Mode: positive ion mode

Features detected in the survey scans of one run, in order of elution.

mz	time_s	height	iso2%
550.545	918	3.8e1	-
510.509	918	3.7e1	-
650.677	918	2.3e1	-
498.522	918	2.0e1	-
621.628	918	1.6e1	-
138.984	919	3.7e1	-
609.628	919	1.9e1	-
244.896	919	1.7e1	-
558.509	919	1.7e1	-
530.456	919	1.2e1	-
604.594	919	2.8e1	-
178.998	919	1.4e1	-
529.567	919	6.1e0	-
624.660	920	3.4e1	-
508.494	920	3.3e1	-
526.550	920	3.2e1	-
648.645	920	2.6e1	-
579.576	920	2.1e1	-
927.260	920	2.0e1	-
100.963	920	2.0e1	-
511.508	920	2.0e1	-
521.478	920	1.6e1	-
124.088	920	5.1e0	-
546.502	920	2.9e1	-
690.681	920	1.8e1	-
103.961	920	1.7e1	-
580.598	921	3.5e1	-
568.600	921	2.8e1	-
583.613	921	1.4e1	-
519.486	921	7.1e0	-
245.885	921	3.7e1	-
608.628	921	3.3e1	-
556.587	921	2.3e1	-
570.600	921	1.3e1	-
443.350	921	7.7e0	-
566.582	922	3.8e1	-
646.633	922	2.4e1	-
565.574	922	1.9e1	-
575.549	922	1.7e1	-
507.489	922	1.3e1	-
109.523	922	1.2e1	-
483.476	922	1.1e1	-
549.526	922	2.0e1	-
637.648	922	1.8e1	-
273.175	922	1.3e1	-
185.996	922	1.3e1	-
464.437	922	8.1e0	-
618.597	923	3.0e1	-
638.669	923	2.3e1	-
158.983	923	1.3e1	-
157.084	923	8.7e0	-
622.643	924	3.8e1	-
165.996	924	3.7e1	-
256.919	924	2.2e1	-
497.501	924	1.9e1	-
156.991	924	1.7e1	-
533.505	924	1.6e1	-
145.963	924	3.7e1	-
496.502	924	3.3e1	-
142.998	924	3.1e1	-
588.554	924	3.1e1	-
553.559	924	2.4e1	-
577.561	924	2.2e1	-
137.967	924	2.2e1	-
693.637	924	1.5e1	-
697.628	924	1.2e1	-
652.677	925	2.1e1	-
114.020	925	2.0e1	-
481.468	925	1.1e1	-
669.640	925	1.0e1	-
111.890	925	8.1e0	-
562.549	925	4.1e1	-
618.610	925	3.1e1	-
660.663	925	2.1e1	-
561.538	925	1.9e1	-
615.588	925	1.5e1	-
391.307	925	9.1e0	-
624.652	926	3.4e1	-
574.541	926	2.4e1	-
572.519	926	2.0e1	-
617.590	926	2.0e1	-
541.565	926	1.9e1	-
484.489	926	1.7e1	-
670.645	926	1.6e1	-
544.507	926	1.6e1	-
694.723	926	1.5e1	-
606.613	926	4.2e1	-
688.687	926	1.6e1	-
651.690	926	1.5e1	-
102.096	926	1.3e1	-
339.344	926	1.0e1	-
522.508	927	3.6e1	-
548.529	927	3.5e1	-
658.636	927	2.1e1	-
100.960	927	1.9e1	-
670.633	927	1.5e1	-
591.589	927	3.5e1	-
648.651	927	2.8e1	-
595.606	927	2.2e1	-
728.598	927	6.1e0	-
498.515	928	3.0e1	-
630.606	928	2.4e1	-
664.662	928	2.4e1	-
154.972	928	1.4e1	-
720.713	928	1.1e1	-
509.491	929	1.8e1	-
224.999	929	1.6e1	-
732.708	929	8.1e0	-
606.601	929	3.9e1	-
610.638	929	3.7e1	-
510.517	929	3.4e1	-
565.563	929	2.8e1	-
609.617	929	2.3e1	-
543.476	929	9.1e0	-
605.596	930	2.3e1	-
582.607	930	3.4e1	-
520.501	930	2.8e1	-
630.624	930	2.6e1	-
103.961	930	2.6e1	-
556.599	930	2.4e1	-
519.476	930	1.5e1	-
555.594	930	1.4e1	-
533.493	930	1.3e1	-
105.958	930	8.0e0	-
186.992	931	3.4e1	-
110.025	931	2.3e1	-
672.636	931	1.9e1	-
506.486	931	1.9e1	-
302.905	931	1.6e1	-
301.151	931	1.4e1	-
496.495	931	3.3e1	-
623.647	931	1.7e1	-
686.667	931	1.3e1	-
157.091	931	1.1e1	-
736.711	931	7.1e0	-
715.205	932	2.1e1	-
156.996	932	1.4e1	-
689.664	932	1.3e1	-
526.538	932	3.9e1	-
648.653	932	3.6e1	-
453.800	932	2.5e1	-
621.636	932	2.4e1	-
100.963	932	1.5e1	-
113.526	932	1.1e1	-
534.515	933	3.8e1	-
588.571	933	3.2e1	-
542.571	933	1.8e1	-
645.627	933	1.8e1	-
182.197	933	1.5e1	-
479.445	933	8.1e0	-
145.962	933	3.5e1	-
676.678	933	2.9e1	-
500.530	933	1.5e1	-
117.962	933	1.5e1	-
167.994	933	1.3e1	-
634.642	934	3.7e1	-
229.147	934	6.1e0	-
602.581	934	3.4e1	-
110.021	934	2.2e1	-
511.510	934	1.9e1	-
102.134	934	1.9e1	-
113.972	934	1.2e1	-
142.995	935	3.2e1	-
666.690	935	2.7e1	-
102.133	935	2.4e1	-
646.640	935	3.2e1	-
582.605	935	3.1e1	-
138.980	935	2.4e1	-
523.517	935	1.9e1	-
167.990	935	1.6e1	-
705.715	935	1.4e1	-
599.534	935	1.4e1	-
927.240	936	1.9e1	-
170.099	936	1.9e1	-
157.091	936	1.1e1	-
526.421	936	8.3e0	-
649.653	936	2.1e1	-
273.180	936	1.6e1	-
682.643	936	1.3e1	-
245.889	937	3.5e1	-
688.687	937	2.4e1	-
569.587	937	2.2e1	-
927.254	937	1.8e1	-
670.633	937	1.8e1	-
553.571	937	2.7e1	-
609.620	937	2.7e1	-
652.677	937	2.4e1	-
504.464	937	1.2e1	-
125.980	937	6.0e0	-
632.619	938	3.1e1	-
110.022	938	2.8e1	-
607.611	938	2.1e1	-
558.513	938	2.1e1	-
519.484	938	1.5e1	-
650.666	938	3.6e1	-
101.015	938	2.4e1	-
109.526	938	1.0e1	-
630.610	939	2.9e1	-
702.698	939	2.5e1	-
660.643	939	2.4e1	-
586.556	939	2.3e1	-
692.703	939	1.9e1	-
687.657	939	1.6e1	-
508.487	939	3.0e1	-
577.557	939	2.9e1	-
614.565	939	2.7e1	-
506.475	939	2.2e1	-
114.023	939	1.5e1	-
157.087	939	9.1e0	-
482.479	940	2.6e1	-
609.641	940	2.5e1	-
647.621	940	2.5e1	-
631.610	940	2.2e1	-
611.652	940	2.1e1	-
561.541	940	1.8e1	-
523.525	940	1.7e1	-
391.300	940	1.3e1	-
602.572	940	4.1e1	-
662.666	940	3.8e1	-
626.556	940	1.5e1	-
282.916	940	7.1e0	-
604.586	941	4.1e1	-
646.639	941	3.1e1	-
484.509	941	1.7e1	-
591.570	941	3.7e1	-
610.643	941	3.2e1	-
619.611	941	2.1e1	-
569.584	941	2.0e1	-
928.243	941	1.5e1	-
684.653	941	1.4e1	-
454.439	941	1.1e1	-
627.598	941	1.0e1	-
691.639	941	9.1e0	-
479.451	941	9.1e0	-
245.893	942	2.8e1	-
688.675	942	2.5e1	-
577.567	942	2.3e1	-
115.967	942	2.1e1	-
535.507	942	1.8e1	-
273.273	942	1.8e1	-
547.520	942	1.4e1	-
102.513	942	1.1e1	-
648.648	942	3.5e1	-
596.630	942	3.2e1	-
284.923	942	2.8e1	-
563.553	942	2.7e1	-
546.506	942	2.6e1	-
645.607	942	2.0e1	-
100.964	942	1.7e1	-
241.899	942	1.6e1	-
700.679	942	1.4e1	-
526.544	943	4.1e1	-
624.653	943	3.7e1	-
616.590	943	3.2e1	-
551.548	943	3.0e1	-
662.670	943	2.9e1	-
759.502	943	2.4e1	-
635.646	943	2.3e1	-
715.207	943	2.2e1	-
523.517	943	2.0e1	-
542.562	943	2.0e1	-
103.960	943	1.8e1	-
102.095	943	1.4e1	-
841.540	943	3.8e1	-
548.524	943	3.7e1	-
574.538	943	3.1e1	-
492.459	943	1.9e1	-
686.672	943	1.8e1	-
102.508	943	1.1e1	-
100.018	944	2.8e1	-
628.581	944	2.5e1	-
558.510	944	2.2e1	-
927.258	944	2.1e1	-
114.017	944	1.4e1	-
112.980	944	6.1e0	-
512.524	944	3.8e1	-
632.632	944	3.7e1	-
115.972	944	2.9e1	-
665.621	944	1.3e1	-
522.509	945	3.9e1	-
593.583	945	3.1e1	-
518.484	945	1.9e1	-
661.659	945	1.8e1	-
646.652	945	3.1e1	-
551.555	945	2.8e1	-
547.508	945	1.8e1	-
245.888	946	2.8e1	-
520.503	946	2.6e1	-
561.528	946	2.1e1	-
728.704	946	1.4e1	-
695.638	946	7.1e0	-
596.608	946	3.9e1	-
508.500	946	3.6e1	-
603.570	946	2.3e1	-
667.714	946	1.6e1	-
146.987	947	3.8e1	-
676.675	947	3.1e1	-
607.613	947	2.6e1	-
672.640	947	2.5e1	-
558.517	947	2.3e1	-
284.920	947	3.5e1	-
397.228	947	3.0e1	-
140.964	947	2.0e1	-
525.523	947	1.8e1	-
670.643	947	1.6e1	-
607.465	947	9.2e0	-
167.991	947	8.1e0	-
560.530	948	3.5e1	-
567.577	948	3.1e1	-
570.594	948	2.5e1	-
466.434	948	1.4e1	-
494.828	948	1.1e1	-
117.962	948	1.0e1	-
581.598	948	3.1e1	-
537.520	948	2.7e1	-
555.575	948	2.2e1	-
663.679	948	2.1e1	-
165.998	948	1.4e1	-
100.960	948	1.1e1	-
545.503	948	9.6e0	-
666.692	949	3.0e1	-
645.612	949	1.6e1	-
511.514	949	1.5e1	-
136.025	949	1.3e1	-
593.594	949	4.2e1	-
588.556	949	3.9e1	-
553.570	949	3.0e1	-
518.475	949	2.2e1	-
101.013	949	2.1e1	-
523.505	949	1.8e1	-
650.668	950	4.2e1	-
595.620	950	3.2e1	-
565.553	950	3.1e1	-
499.516	950	1.0e1	-
526.538	950	3.8e1	-
115.967	950	1.7e1	-
571.501	950	1.1e1	-
493.475	950	1.0e1	-
156.991	950	5.1e0	-
610.632	951	3.2e1	-
647.642	951	2.1e1	-
183.970	951	1.1e1	-
630.604	951	3.8e1	-
664.671	951	3.1e1	-
577.570	951	2.7e1	-
617.595	951	2.4e1	-
724.661	951	1.1e1	-
927.255	952	1.9e1	-
109.519	952	6.1e0	-
551.550	952	2.9e1	-
628.600	952	2.6e1	-
637.644	952	2.4e1	-
113.973	952	2.3e1	-
102.092	952	1.6e1	-
626.568	952	1.2e1	-
539.541	953	2.8e1	-
661.646	953	2.5e1	-
666.683	953	2.3e1	-
115.972	953	1.7e1	-
114.019	953	1.7e1	-
613.556	953	1.5e1	-
548.537	953	3.3e1	-
584.604	953	2.2e1	-
575.539	953	2.0e1	-
165.996	953	2.0e1	-
649.664	953	2.0e1	-
643.618	953	1.7e1	-
662.668	954	3.9e1	-
574.544	954	3.7e1	-
595.611	954	3.1e1	-
675.666	954	1.9e1	-
598.637	954	1.7e1	-
706.753	954	1.3e1	-
660.653	954	3.3e1	-
692.688	954	2.7e1	-
686.648	954	2.2e1	-
682.635	954	1.7e1	-
101.509	954	1.6e1	-
698.639	954	1.4e1	-
641.553	954	6.1e0	-
340.364	954	5.1e0	-
618.598	955	4.1e1	-
593.583	955	3.8e1	-
546.496	955	3.4e1	-
567.574	955	3.3e1	-
600.550	955	2.7e1	-
672.659	955	2.6e1	-
667.704	955	1.3e1	-
494.815	955	1.2e1	-
679.716	955	1.2e1	-
813.201	955	7.1e0	-
581.583	955	3.1e1	-
587.550	955	2.5e1	-
649.647	955	2.4e1	-
528.559	955	1.9e1	-
140.968	955	1.6e1	-
510.508	956	3.6e1	-
526.550	956	3.5e1	-
569.588	956	2.8e1	-
563.543	956	2.6e1	-
